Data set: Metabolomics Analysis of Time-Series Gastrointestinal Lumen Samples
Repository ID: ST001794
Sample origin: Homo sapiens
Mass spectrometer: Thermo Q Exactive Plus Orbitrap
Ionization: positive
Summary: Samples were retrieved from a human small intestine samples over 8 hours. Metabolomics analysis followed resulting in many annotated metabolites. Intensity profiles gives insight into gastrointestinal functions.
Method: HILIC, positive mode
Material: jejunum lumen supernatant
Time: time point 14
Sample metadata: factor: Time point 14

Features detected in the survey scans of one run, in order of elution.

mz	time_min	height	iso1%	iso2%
256.228	1.04	1.6e6	13	-
214.181	1.04	1.5e6	-	-
91.054	1.04	1.4e6	-	-
109.101	1.04	1.3e6	-	-
272.223	1.04	1.2e6	-	-
175.149	1.04	1.1e6	-	-
199.194	1.04	1.0e6	-	-
93.070	1.04	9.5e5	-	-
131.086	1.04	9.3e5	-	-
149.133	1.04	8.5e5	-	-
245.175	1.04	8.0e5	-	-
434.291	1.04	7.8e5	27	-
79.054	1.04	7.6e5	-	-
285.218	1.04	7.3e5	-	-
97.065	1.04	7.3e5	-	-
105.070	1.04	6.5e5	-	-
111.081	1.04	6.5e5	-	-
240.196	1.04	5.7e5	-	-
233.012	1.04	5.2e5	-	-
75.073	1.04	5.0e5	-	-
236.201	1.04	5.0e5	-	-
237.186	1.04	4.9e5	-	-
312.327	1.04	4.8e5	-	-
61.046	1.04	4.8e5	-	-
386.327	1.04	4.5e5	-	-
156.139	1.04	4.2e5	-	-
350.306	1.04	3.9e5	-	-
61.047	1.04	3.9e5	-	-
133.101	1.04	3.8e5	-	-
224.165	1.04	3.8e5	-	-
230.175	1.04	3.5e5	-	-
242.212	1.04	3.4e5	-	-
149.096	1.04	3.4e5	-	-
98.073	1.04	3.4e5	-	-
84.835	1.04	3.4e5	-	-
83.049	1.04	3.2e5	-	-
350.327	1.04	3.1e5	-	-
119.086	1.04	3.0e5	-	-
267.207	1.04	2.9e5	-	-
86.060	1.04	2.9e5	-	-
